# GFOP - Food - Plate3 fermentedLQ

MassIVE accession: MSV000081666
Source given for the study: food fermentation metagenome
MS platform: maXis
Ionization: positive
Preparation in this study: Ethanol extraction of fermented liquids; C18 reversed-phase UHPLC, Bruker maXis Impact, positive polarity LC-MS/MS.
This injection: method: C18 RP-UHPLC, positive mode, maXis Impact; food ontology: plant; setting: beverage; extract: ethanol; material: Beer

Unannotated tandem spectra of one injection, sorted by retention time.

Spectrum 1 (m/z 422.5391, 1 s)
112.991 = 20%
116.986 = 17%
131.002 = 100%
149.012 = 92%
167.021 = 34%

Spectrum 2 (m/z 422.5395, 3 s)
116.990 = 22%
131.001 = 99%
149.012 = 100%
167.023 = 73%

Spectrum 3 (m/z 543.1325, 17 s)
126.058 = 2%
127.039 = 2%
145.055 = 3%
203.046 = 2%
297.149 = 2%
363.071 = 2%
365.108 = 12%
381.077 = 2%
540.233 = 3%
543.133 = 100%

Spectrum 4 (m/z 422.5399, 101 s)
131.004 = 62%
149.013 = 100%
167.024 = 52%
331.954 = 26%

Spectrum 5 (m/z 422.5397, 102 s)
131.002 = 99%
149.012 = 100%
167.024 = 49%
331.954 = 25%

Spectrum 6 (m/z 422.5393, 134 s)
131.002 = 100%
149.012 = 100%
167.023 = 54%
204.979 = 14%
221.036 = 14%
233.040 = 16%
393.967 = 16%

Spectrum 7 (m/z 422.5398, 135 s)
131.001 = 71%
149.012 = 100%
167.025 = 49%
349.958 = 15%

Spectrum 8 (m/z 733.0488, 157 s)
115.036 = 12%
131.002 = 31%
149.011 = 48%
167.023 = 12%
377.016 = 32%
622.026 = 93%
623.038 = 32%
644.011 = 100%
645.010 = 20%

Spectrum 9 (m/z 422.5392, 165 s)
98.975 = 32%
116.989 = 21%
131.003 = 97%
147.045 = 18%
149.012 = 100%
167.024 = 62%
233.037 = 25%

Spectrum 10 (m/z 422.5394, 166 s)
58.964 = 20%
120.082 = 16%
131.003 = 74%
149.013 = 100%
167.023 = 53%
185.034 = 14%
393.974 = 16%
415.975 = 16%

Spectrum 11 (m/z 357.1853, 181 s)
85.030 = 6%
97.078 = 6%
98.061 = 7%
114.103 = 15%
129.102 = 6%
131.128 = 26%
157.109 = 30%
163.076 = 5%
171.049 = 6%
197.100 = 6%
219.083 = 8%
235.074 = 5%
237.090 = 9%
247.075 = 12%
263.070 = 37%
264.077 = 9%
265.087 = 100%
266.091 = 15%
276.158 = 56%
291.066 = 73%
292.068 = 13%
357.187 = 17%

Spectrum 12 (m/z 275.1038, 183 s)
118.068 = 11%
119.049 = 5%
129.049 = 5%
129.071 = 7%
130.067 = 6%
147.044 = 17%
156.082 = 35%
157.081 = 6%
159.093 = 17%
167.073 = 5%
168.081 = 14%
184.076 = 100%
185.081 = 10%
202.088 = 45%
203.090 = 6%
221.031 = 6%
240.066 = 7%

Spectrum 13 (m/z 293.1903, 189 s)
102.092 = 35%
119.049 = 10%
123.117 = 20%
145.050 = 36%
147.044 = 100%
148.048 = 6%
167.022 = 10%
193.136 = 5%
202.108 = 43%
203.112 = 6%
217.133 = 8%
218.117 = 12%
228.122 = 6%
278.053 = 5%
291.177 = 6%

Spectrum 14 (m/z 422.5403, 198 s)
86.099 = 17%
98.974 = 22%
110.062 = 18%
120.081 = 22%
131.001 = 100%
149.011 = 64%
167.023 = 77%
291.164 = 21%
295.100 = 18%
331.957 = 19%

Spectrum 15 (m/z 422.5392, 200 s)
112.991 = 21%
120.084 = 17%
131.003 = 100%
149.012 = 88%
167.024 = 58%
221.034 = 18%
353.964 = 18%

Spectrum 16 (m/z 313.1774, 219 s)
105.035 = 31%
131.004 = 19%
145.146 = 26%
149.013 = 21%
149.061 = 100%
167.025 = 10%
171.125 = 10%
185.072 = 9%
189.050 = 5%
205.060 = 5%
211.087 = 7%
235.075 = 7%
250.065 = 6%
263.066 = 6%
265.085 = 15%
283.103 = 9%
293.082 = 8%
294.087 = 7%
307.098 = 20%
308.069 = 24%
309.075 = 10%
310.079 = 7%

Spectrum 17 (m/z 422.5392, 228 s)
86.097 = 21%
120.068 = 16%
131.003 = 58%
149.012 = 100%
157.136 = 16%
167.024 = 40%
331.958 = 20%
393.970 = 16%

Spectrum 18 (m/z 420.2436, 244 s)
98.976 = 21%
112.994 = 21%
131.003 = 100%
149.012 = 84%
156.077 = 24%
167.025 = 59%
245.123 = 20%

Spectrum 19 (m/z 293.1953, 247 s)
72.083 = 29%
138.129 = 7%
145.051 = 5%
157.054 = 8%
171.071 = 5%
175.065 = 7%
189.079 = 9%
193.075 = 6%
193.122 = 14%
194.086 = 11%
202.128 = 9%
207.090 = 9%
212.096 = 38%
213.098 = 14%
230.072 = 9%
230.107 = 100%
231.105 = 8%
248.117 = 92%
249.121 = 9%
257.117 = 19%

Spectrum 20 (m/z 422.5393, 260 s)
112.990 = 21%
120.079 = 13%
131.002 = 93%
149.012 = 100%
167.023 = 56%
169.023 = 18%
221.034 = 19%
289.939 = 14%
393.974 = 20%
415.964 = 13%

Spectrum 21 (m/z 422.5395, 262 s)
112.991 = 22%
120.082 = 19%
131.002 = 100%
149.014 = 86%
167.023 = 58%
180.990 = 23%
311.081 = 29%
333.062 = 34%
385.051 = 19%

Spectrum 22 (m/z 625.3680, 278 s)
477.992 = 4%
540.007 = 12%
622.029 = 100%
623.031 = 25%

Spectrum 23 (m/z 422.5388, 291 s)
98.975 = 13%
131.002 = 76%
149.013 = 100%
167.022 = 36%
287.074 = 12%
373.960 = 13%
377.018 = 10%

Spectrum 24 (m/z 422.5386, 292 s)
98.975 = 10%
112.992 = 11%
131.002 = 88%
149.013 = 100%
167.025 = 57%
223.048 = 13%
233.033 = 14%
333.953 = 11%
351.952 = 11%
393.975 = 16%
415.967 = 11%

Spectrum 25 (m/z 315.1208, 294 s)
105.034 = 27%
106.037 = 5%
131.001 = 12%
149.013 = 13%
149.059 = 100%
150.065 = 5%
167.023 = 7%
175.028 = 5%
177.006 = 4%
239.038 = 5%

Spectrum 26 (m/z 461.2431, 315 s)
152.056 = 5%
229.074 = 7%
247.085 = 27%
269.107 = 9%
287.115 = 16%
351.188 = 24%
352.179 = 6%
369.196 = 100%
370.196 = 28%
387.206 = 96%
388.210 = 24%

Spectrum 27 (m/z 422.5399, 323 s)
131.002 = 100%
149.012 = 77%
167.025 = 48%
393.975 = 12%

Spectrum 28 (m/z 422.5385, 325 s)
98.975 = 15%
100.992 = 15%
112.990 = 18%
131.002 = 100%
149.013 = 91%
167.023 = 58%
223.055 = 14%
297.992 = 15%

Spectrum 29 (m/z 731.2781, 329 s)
131.000 = 12%
149.011 = 9%
151.009 = 6%
167.022 = 8%
377.010 = 11%
377.135 = 100%
377.190 = 6%
378.140 = 29%
622.028 = 27%
623.047 = 6%
644.013 = 18%

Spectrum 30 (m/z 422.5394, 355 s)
100.991 = 15%
112.991 = 29%
131.002 = 100%
149.013 = 94%
167.024 = 66%
393.972 = 23%

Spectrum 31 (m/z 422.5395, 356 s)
118.998 = 10%
131.003 = 58%
149.012 = 100%
167.023 = 39%
169.022 = 14%
290.927 = 11%
297.997 = 11%
331.952 = 12%
351.961 = 11%
393.963 = 10%
413.983 = 10%
415.971 = 15%

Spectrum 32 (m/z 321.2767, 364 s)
127.073 = 7%
139.073 = 5%
209.151 = 100%
210.154 = 11%
321.275 = 11%

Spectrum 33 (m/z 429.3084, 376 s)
194.103 = 6%
207.112 = 31%
208.115 = 6%
221.002 = 6%
318.191 = 6%
411.302 = 6%
429.308 = 100%

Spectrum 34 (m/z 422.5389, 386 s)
98.977 = 32%
131.002 = 58%
149.012 = 100%
153.006 = 14%
167.024 = 39%
393.973 = 19%
413.982 = 14%

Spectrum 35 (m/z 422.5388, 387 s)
100.994 = 15%
112.992 = 14%
131.001 = 76%
149.014 = 100%
167.022 = 43%
290.927 = 15%
297.994 = 17%
331.964 = 16%
393.978 = 13%

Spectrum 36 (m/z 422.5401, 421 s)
131.002 = 100%
149.012 = 54%
167.021 = 51%
307.995 = 25%

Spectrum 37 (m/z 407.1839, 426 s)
95.088 = 5%
159.039 = 5%
241.043 = 6%
269.041 = 56%
270.044 = 9%
407.182 = 100%

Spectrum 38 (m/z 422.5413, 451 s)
131.003 = 76%
149.012 = 100%
167.021 = 62%
297.492 = 16%
327.501 = 13%
376.514 = 18%

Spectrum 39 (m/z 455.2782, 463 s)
131.003 = 4%
149.011 = 4%
167.021 = 4%
455.277 = 100%

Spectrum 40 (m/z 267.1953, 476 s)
71.088 = 40%
85.102 = 81%
131.000 = 37%
149.011 = 100%
167.023 = 28%

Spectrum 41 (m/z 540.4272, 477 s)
123.116 = 15%
270.313 = 9%
283.264 = 26%
284.266 = 7%
340.321 = 100%
341.326 = 22%
366.343 = 5%
540.429 = 19%

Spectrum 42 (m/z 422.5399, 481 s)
131.002 = 96%
149.012 = 100%
167.026 = 55%
288.487 = 23%
297.491 = 66%
298.489 = 31%
307.488 = 24%

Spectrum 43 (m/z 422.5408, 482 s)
131.003 = 89%
149.012 = 100%
167.023 = 63%
393.978 = 23%

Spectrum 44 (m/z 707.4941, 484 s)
89.058 = 1%
707.494 = 100%

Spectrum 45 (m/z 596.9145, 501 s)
111.852 = 64%
133.087 = 70%
158.095 = 81%
177.112 = 57%
284.334 = 100%
289.168 = 64%
333.189 = 74%
377.206 = 66%

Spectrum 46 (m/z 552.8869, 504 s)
158.095 = 45%
177.115 = 100%
333.189 = 63%
377.205 = 37%
550.633 = 35%

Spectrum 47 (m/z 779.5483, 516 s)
779.357 = 2%
779.551 = 100%

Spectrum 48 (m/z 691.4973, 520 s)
691.498 = 100%

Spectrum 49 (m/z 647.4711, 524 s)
337.107 = 49%
644.008 = 9%
647.470 = 100%

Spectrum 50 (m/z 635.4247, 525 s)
289.160 = 4%
333.195 = 4%
375.206 = 4%
635.415 = 100%

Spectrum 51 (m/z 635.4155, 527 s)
133.088 = 5%
144.081 = 6%
337.020 = 6%
337.108 = 4%
375.199 = 5%
377.220 = 4%
393.087 = 8%
525.179 = 12%
581.245 = 47%
582.253 = 13%
635.418 = 100%

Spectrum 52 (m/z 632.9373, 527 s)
289.165 = 14%
333.193 = 22%
377.218 = 28%
393.087 = 23%
525.178 = 20%
581.242 = 100%

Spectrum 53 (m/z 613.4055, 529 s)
133.087 = 3%
144.075 = 2%
177.115 = 3%
333.193 = 6%
377.217 = 5%
613.406 = 100%

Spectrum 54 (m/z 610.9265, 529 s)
133.082 = 39%
289.164 = 43%
333.189 = 100%
377.215 = 71%

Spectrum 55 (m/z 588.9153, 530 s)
89.060 = 57%
117.092 = 47%
133.085 = 85%
146.096 = 34%
166.086 = 32%
177.112 = 43%
289.162 = 33%
333.188 = 100%
334.194 = 37%
377.216 = 42%
558.021 = 58%
586.053 = 45%

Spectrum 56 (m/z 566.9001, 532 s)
117.091 = 39%
133.084 = 44%
146.093 = 45%
177.115 = 39%
183.215 = 23%
221.138 = 26%
281.293 = 27%
282.284 = 32%
289.164 = 40%
333.186 = 75%
375.200 = 43%
377.216 = 100%
419.229 = 33%
421.242 = 27%

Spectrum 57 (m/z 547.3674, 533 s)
85.103 = 2%
89.061 = 3%
135.106 = 2%
177.115 = 3%
289.167 = 3%
333.191 = 4%
377.215 = 5%
413.288 = 2%
419.234 = 2%
494.008 = 2%
544.360 = 2%
547.366 = 100%

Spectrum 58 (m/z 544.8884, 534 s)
89.059 = 30%
133.086 = 49%
161.116 = 23%
177.115 = 42%
289.163 = 31%
333.188 = 100%
375.205 = 34%
377.219 = 74%
413.294 = 28%
528.480 = 23%

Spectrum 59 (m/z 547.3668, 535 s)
89.061 = 3%
161.117 = 2%
333.187 = 7%
377.214 = 9%
544.870 = 2%
547.365 = 100%

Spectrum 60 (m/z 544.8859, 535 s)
133.086 = 100%
144.079 = 40%
177.112 = 48%
333.189 = 85%
377.216 = 71%
399.273 = 41%
419.227 = 58%
443.302 = 49%
543.341 = 41%
